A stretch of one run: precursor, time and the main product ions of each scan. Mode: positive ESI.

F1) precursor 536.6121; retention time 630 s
- high (over 30%): 536.6115
- mid (5 to 30%): 111.1161 157.1021 200.2346 203.0503 281.2929 282.2807 444.3738 534.5676 534.5958
- low (up to 5%): 135.1184 267.2080 426.7960

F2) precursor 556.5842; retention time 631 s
- high (over 30%): 556.5821
- mid (5 to 30%): 200.2389 214.2523

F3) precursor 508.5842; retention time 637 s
- high (over 30%): 508.5806
- low (up to 5%): 200.2371 240.2703 268.2986 270.3091 505.5200 506.5567

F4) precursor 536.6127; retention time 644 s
- high (over 30%): 536.6111
- mid (5 to 30%): 203.0547 282.2840 534.5618 534.6005
- low (up to 5%): 200.2355 312.3314 336.8022

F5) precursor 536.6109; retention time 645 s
- high (over 30%): 536.6120
- mid (5 to 30%): 203.0522 282.2770 299.3039
- low (up to 5%): 200.2410 284.2919 381.7959 444.8142 534.5965

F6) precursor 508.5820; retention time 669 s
- high (over 30%): 508.5814
- mid (5 to 30%): 254.2451 282.2786
- low (up to 5%): 200.2365 253.2649 255.2491 270.3162 281.2936 283.2793 299.3032 505.5195 506.5624

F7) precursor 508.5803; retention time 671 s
- high (over 30%): 508.5832
- mid (5 to 30%): 254.2483 282.2786
- low (up to 5%): 200.2318 240.2688 253.2648 271.2742 281.2960 283.2819 299.3050 505.3309 506.5624

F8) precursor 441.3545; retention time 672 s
- high (over 30%): 438.5041 439.5061 441.3555
- low (up to 5%): 200.2428 203.0588

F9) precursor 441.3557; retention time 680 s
- high (over 30%): 438.5035 439.5073 441.3548

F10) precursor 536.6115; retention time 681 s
- high (over 30%): 536.6117
- mid (5 to 30%): 200.2377 282.2794
- low (up to 5%): 381.8032

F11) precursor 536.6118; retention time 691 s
- high (over 30%): 536.6139
- mid (5 to 30%): 200.2401
- low (up to 5%): 282.2728

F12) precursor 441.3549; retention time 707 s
- high (over 30%): 438.5044 441.3561
- mid (5 to 30%): 200.2381 439.5059

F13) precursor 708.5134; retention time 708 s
- high (over 30%): 495.2662 551.3282 552.3306 607.3927 608.3955 663.4545 664.4576
- mid (5 to 30%): 439.2040 496.2695 609.3996 665.4561 708.5045
- low (up to 5%): 200.2339 383.1450 497.2848 553.3305 663.3483

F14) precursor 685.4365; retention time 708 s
- high (over 30%): 685.4365

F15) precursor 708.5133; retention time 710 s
- high (over 30%): 495.2672 551.3301 552.3320 607.3912 608.3945 663.4540 664.4608
- mid (5 to 30%): 439.2009 440.2040 496.2725 553.3373 609.3894 665.4648 708.5094
- low (up to 5%): 200.2394 214.2538 610.4024 664.3849

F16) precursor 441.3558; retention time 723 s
- high (over 30%): 441.3543
- mid (5 to 30%): 438.5037 439.5085
- low (up to 5%): 200.2315

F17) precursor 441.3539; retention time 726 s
- high (over 30%): 441.3559
- mid (5 to 30%): 200.2356 438.5072 439.5051

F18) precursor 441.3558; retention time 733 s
- high (over 30%): 441.3539
- mid (5 to 30%): 438.5013 439.5087
- low (up to 5%): 439.4570

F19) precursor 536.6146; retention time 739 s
- high (over 30%): 536.6145
- mid (5 to 30%): 200.2385
- low (up to 5%): 270.3177 282.2774

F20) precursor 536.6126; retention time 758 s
- high (over 30%): 536.6103
- mid (5 to 30%): 200.2397 282.2801

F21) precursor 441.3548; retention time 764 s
- high (over 30%): 441.3574
- mid (5 to 30%): 200.2409 438.5018 439.5141

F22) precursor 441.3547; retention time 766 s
- high (over 30%): 441.3555
- mid (5 to 30%): 438.5042
- low (up to 5%): 439.5107

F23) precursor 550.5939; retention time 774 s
- high (over 30%): 550.5947
- mid (5 to 30%): 200.2366

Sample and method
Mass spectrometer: maXis
Run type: blank
Method: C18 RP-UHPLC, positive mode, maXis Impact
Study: GFOP - Food - Plate8 normalLQ
MassIVE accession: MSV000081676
